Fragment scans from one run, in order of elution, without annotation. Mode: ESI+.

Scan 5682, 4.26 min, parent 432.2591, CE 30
88.112 | 100.0
119.085 | 29.6
177.097 | 20.9
263.100 | 20.9

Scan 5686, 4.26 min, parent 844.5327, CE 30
184.073 | 100.0
185.077 | 4.4

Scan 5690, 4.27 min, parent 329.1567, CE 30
255.122 | 100.0
183.062 | 77.2
329.156 | 55.7

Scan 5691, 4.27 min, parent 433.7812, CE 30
123.117 | 100.0
202.108 | 97.0
143.094 | 90.8
88.112 | 88.3
59.060 | 65.6
284.684 | 64.8
216.123 | 54.2
74.096 | 41.8
61.979 | 33.7
248.166 | 30.5

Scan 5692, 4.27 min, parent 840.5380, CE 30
184.073 | 100.0

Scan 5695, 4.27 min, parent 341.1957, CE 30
123.080 | 100.0
209.038 | 81.1
105.977 | 75.3
146.921 | 68.1
96.133 | 67.0
206.023 | 66.5
240.795 | 61.7
117.964 | 60.8

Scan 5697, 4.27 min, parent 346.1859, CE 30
88.112 | 100.0
97.066 | 66.2
150.901 | 63.0
155.079 | 58.0
79.055 | 57.2

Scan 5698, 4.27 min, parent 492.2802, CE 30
88.112 | 100.0
391.411 | 79.4
375.732 | 78.5
111.081 | 71.5
215.275 | 63.9
237.058 | 56.6

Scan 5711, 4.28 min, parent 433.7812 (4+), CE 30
684.639 | 100.0
958.967 | 96.6
483.467 | 85.2
380.751 | 85.0
310.206 | 84.0
290.136 | 83.3
1265.316 | 78.1
284.682 | 72.9

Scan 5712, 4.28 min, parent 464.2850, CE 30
88.112 | 100.0
165.127 | 73.3
105.529 | 56.6
58.579 | 56.2
112.340 | 56.1
250.032 | 54.5

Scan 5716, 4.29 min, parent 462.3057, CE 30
88.112 | 100.0
59.060 | 44.1
99.043 | 42.7
113.889 | 42.5
102.127 | 42.4
227.941 | 39.7

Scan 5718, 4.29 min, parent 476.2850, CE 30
88.112 | 100.0
334.726 | 76.5
202.106 | 74.3
59.061 | 65.2

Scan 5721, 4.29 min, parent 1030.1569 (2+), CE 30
1030.162 | 100.0
216.123 | 33.0
184.170 | 15.5
166.159 | 15.0
285.181 | 11.4
385.272 | 10.8
298.203 | 10.5
923.599 | 9.0
202.108 | 8.0
1876.128 | 8.0

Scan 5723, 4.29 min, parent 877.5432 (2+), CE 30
184.073 | 100.0
877.544 | 20.7
184.170 | 8.3
298.200 | 7.2
185.078 | 6.8
818.454 | 5.2
361.889 | 5.2
166.159 | 4.7
926.612 | 4.7
186.080 | 4.6

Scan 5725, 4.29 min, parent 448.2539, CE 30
88.112 | 100.0
97.064 | 34.5
52.816 | 21.7
159.919 | 17.6

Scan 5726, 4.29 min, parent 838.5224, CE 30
184.073 | 100.0
655.437 | 4.8

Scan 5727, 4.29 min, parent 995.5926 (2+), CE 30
216.123 | 100.0
995.594 | 52.0
298.202 | 30.9
285.183 | 23.1
202.108 | 20.3
166.159 | 16.5
1692.993 | 15.6
499.300 | 15.2
1693.983 | 13.8
284.186 | 11.7

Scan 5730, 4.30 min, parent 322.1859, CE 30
111.080 | 100.0
57.033 | 84.1
205.275 | 77.3
178.405 | 68.2
265.906 | 62.7

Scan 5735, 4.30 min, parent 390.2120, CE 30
88.112 | 100.0
149.023 | 80.8
184.074 | 74.7
81.028 | 36.0
284.993 | 30.8

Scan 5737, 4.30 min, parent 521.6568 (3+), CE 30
216.123 | 100.0
284.683 | 64.7
450.284 | 54.6
391.743 | 51.8
521.657 | 49.9
202.107 | 49.6
450.618 | 45.9
699.405 | 37.7
485.285 | 35.6
285.184 | 33.3

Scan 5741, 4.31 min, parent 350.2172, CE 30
83.943 | 100.0
259.489 | 98.7
141.226 | 81.9
163.729 | 81.4
195.775 | 79.2
193.364 | 79.0
100.535 | 78.2

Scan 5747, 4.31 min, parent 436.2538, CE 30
149.023 | 100.0
74.096 | 67.1
271.925 | 66.0
115.076 | 63.3
70.923 | 61.3
360.655 | 61.1
280.782 | 59.0
53.957 | 57.3
236.177 | 53.3

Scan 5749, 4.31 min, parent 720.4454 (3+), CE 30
720.447 | 100.0
184.073 | 93.2
216.123 | 44.2
202.108 | 31.9
285.182 | 25.3
184.170 | 24.3
476.318 | 21.6
485.285 | 17.6
649.074 | 15.7
375.768 | 15.4

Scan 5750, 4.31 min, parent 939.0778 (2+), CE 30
939.083 | 100.0
216.123 | 67.7
246.133 | 58.7
285.182 | 43.1
166.159 | 28.1
298.201 | 26.0
202.108 | 25.8
328.213 | 19.0
485.283 | 15.6
499.302 | 15.4

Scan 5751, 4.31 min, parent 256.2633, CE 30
256.263 | 100.0
56.193 | 9.0
124.868 | 7.9

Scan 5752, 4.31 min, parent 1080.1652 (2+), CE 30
1080.177 | 100.0
184.169 | 59.8
216.123 | 52.7
285.180 | 35.9
166.159 | 30.8
202.107 | 28.9
367.261 | 16.7
298.202 | 16.4
385.273 | 15.4
973.614 | 15.0

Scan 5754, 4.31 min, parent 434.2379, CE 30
88.112 | 100.0
97.065 | 49.1
202.106 | 43.1
245.732 | 42.9
196.802 | 35.5

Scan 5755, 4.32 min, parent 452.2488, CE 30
133.086 | 100.0
89.059 | 91.7
239.150 | 77.0
123.116 | 68.2
171.125 | 46.7
220.263 | 44.9
206.183 | 43.9

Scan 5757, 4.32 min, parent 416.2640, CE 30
88.112 | 100.0
120.090 | 46.6
63.457 | 46.4
229.479 | 45.8
60.947 | 42.9
237.581 | 40.2

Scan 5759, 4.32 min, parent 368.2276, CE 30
57.631 | 100.0
85.556 | 95.9
267.414 | 93.3
129.406 | 92.6
133.680 | 90.2
119.423 | 89.7
103.962 | 86.0

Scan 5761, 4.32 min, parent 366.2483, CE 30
140.230 | 100.0
361.020 | 99.0
84.458 | 95.9
69.799 | 94.1
101.059 | 88.4
138.545 | 88.2
173.010 | 83.2

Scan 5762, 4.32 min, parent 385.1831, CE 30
88.112 | 100.0
97.065 | 75.8
109.065 | 67.9
123.041 | 61.7
346.778 | 47.0
260.074 | 43.2

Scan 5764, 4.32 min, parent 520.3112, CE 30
88.112 | 100.0
59.060 | 73.6
61.748 | 58.8
236.265 | 55.9
118.785 | 53.9
180.501 | 52.4
66.799 | 51.9
96.798 | 50.3

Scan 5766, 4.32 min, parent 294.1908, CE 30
156.869 | 100.0
117.807 | 94.9
122.141 | 94.1
57.903 | 92.3
111.429 | 85.0

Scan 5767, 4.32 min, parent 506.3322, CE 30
88.112 | 100.0
165.867 | 56.7
70.908 | 51.9
139.888 | 46.9
121.152 | 46.1

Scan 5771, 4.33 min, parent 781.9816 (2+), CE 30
781.981 | 100.0
216.123 | 92.6
298.201 | 43.2
184.073 | 36.5
674.922 | 35.4
202.107 | 32.7
285.181 | 30.3
533.333 | 28.8
574.371 | 27.1
675.423 | 25.8

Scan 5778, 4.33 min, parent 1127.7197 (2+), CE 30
1127.727 | 100.0
166.159 | 47.5
216.123 | 35.7
202.107 | 30.6
298.202 | 30.4
423.323 | 25.3
341.244 | 24.2
285.182 | 24.0
485.283 | 19.4
581.379 | 18.8

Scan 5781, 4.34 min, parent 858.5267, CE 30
184.073 | 100.0

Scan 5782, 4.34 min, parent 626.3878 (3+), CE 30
626.386 | 100.0
246.133 | 49.0
485.291 | 45.0
202.108 | 43.0
216.124 | 40.0
391.745 | 37.0
284.684 | 27.6
554.677 | 27.5
1728.456 | 25.5
207.084 | 22.8

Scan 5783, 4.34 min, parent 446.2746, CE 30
88.112 | 100.0
59.060 | 26.3
118.866 | 21.6
102.128 | 20.5

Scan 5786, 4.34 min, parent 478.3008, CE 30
88.112 | 100.0
99.044 | 34.8
59.060 | 34.4
57.051 | 31.4
155.035 | 31.3
138.868 | 30.6
92.065 | 27.6

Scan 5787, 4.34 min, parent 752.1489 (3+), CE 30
752.150 | 100.0
184.073 | 69.2
216.123 | 45.9
202.107 | 34.3
312.715 | 29.8
166.159 | 22.7
341.243 | 19.1
485.289 | 17.0
325.724 | 16.6
681.112 | 16.5

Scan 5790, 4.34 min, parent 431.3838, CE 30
88.112 | 100.0
59.060 | 65.3
75.228 | 46.5
78.634 | 43.8
129.185 | 36.4
243.359 | 36.4

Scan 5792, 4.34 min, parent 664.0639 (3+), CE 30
184.073 | 100.0
216.123 | 92.8
664.065 | 58.4
593.026 | 33.3
202.108 | 30.8
284.684 | 28.8
463.768 | 24.8
592.696 | 24.6
495.264 | 19.7
551.330 | 16.8

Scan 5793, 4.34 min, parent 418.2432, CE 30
88.112 | 100.0
237.034 | 41.4
82.005 | 38.5
99.044 | 37.0
288.821 | 36.4
397.801 | 35.9

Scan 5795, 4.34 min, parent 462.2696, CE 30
88.112 | 100.0
59.060 | 38.6
148.291 | 37.2
53.139 | 33.1
82.259 | 30.9

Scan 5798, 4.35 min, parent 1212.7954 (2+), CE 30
1212.800 | 100.0
184.169 | 21.3
285.181 | 12.5
341.244 | 10.2
567.362 | 8.1
385.273 | 7.9
942.134 | 7.4
706.506 | 6.9
668.446 | 6.9
517.362 | 6.7

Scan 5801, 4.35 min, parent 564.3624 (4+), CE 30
564.368 | 100.0
216.123 | 59.3
202.107 | 45.7
312.716 | 45.7
510.832 | 40.8
541.348 | 35.0
173.081 | 32.3
284.184 | 31.6
653.419 | 31.4
485.289 | 28.8

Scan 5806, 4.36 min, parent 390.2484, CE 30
184.072 | 100.0
149.023 | 60.4
88.112 | 34.1
286.003 | 22.3

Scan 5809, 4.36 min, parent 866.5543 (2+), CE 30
184.073 | 100.0
866.553 | 34.7
683.469 | 9.9
216.124 | 5.9
760.004 | 5.2

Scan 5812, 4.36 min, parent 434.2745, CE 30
88.112 | 100.0
59.060 | 67.2
317.021 | 62.6
68.808 | 52.4
59.195 | 48.0

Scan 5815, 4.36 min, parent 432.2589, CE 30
88.112 | 100.0
97.065 | 18.5
177.854 | 15.9

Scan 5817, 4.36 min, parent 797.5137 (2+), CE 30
184.073 | 100.0
779.023 | 16.5
779.524 | 8.0
797.515 | 6.6
780.031 | 6.2
778.523 | 6.1
166.159 | 5.6
185.077 | 5.6

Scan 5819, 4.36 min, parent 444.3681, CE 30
157.050 | 100.0
59.060 | 90.9
88.112 | 74.7
57.069 | 47.8
226.083 | 41.7
353.693 | 37.5

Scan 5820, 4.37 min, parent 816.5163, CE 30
184.073 | 100.0

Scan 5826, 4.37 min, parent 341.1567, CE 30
341.154 | 100.0
183.065 | 62.5
92.941 | 61.7
104.109 | 59.2

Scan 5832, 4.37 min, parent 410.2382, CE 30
164.829 | 100.0
53.098 | 86.0
210.106 | 81.0
69.749 | 73.0
200.319 | 70.5

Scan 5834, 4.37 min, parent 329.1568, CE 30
97.065 | 100.0
329.158 | 95.2
124.023 | 75.9
173.240 | 71.5
226.442 | 70.4
57.810 | 69.7

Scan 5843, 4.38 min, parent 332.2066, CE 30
125.562 | 100.0
109.886 | 89.1
88.162 | 84.7
106.421 | 83.5
161.058 | 81.7
55.541 | 77.1

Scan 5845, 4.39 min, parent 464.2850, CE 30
88.112 | 100.0
97.065 | 94.5
113.059 | 91.9
102.128 | 86.3
204.781 | 71.5

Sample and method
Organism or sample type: Caenorhabditis elegans
Acquired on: Thermo Orbitrap ID-X Tribrid
Material: whole worms (day 1 adults)
Time: day 1 adult
Medium: NGM plates with OP50, 51 mM NaCl
Method: positive mode lipidomics, C18
Genotype: osm-8(dr170) mutant
Sample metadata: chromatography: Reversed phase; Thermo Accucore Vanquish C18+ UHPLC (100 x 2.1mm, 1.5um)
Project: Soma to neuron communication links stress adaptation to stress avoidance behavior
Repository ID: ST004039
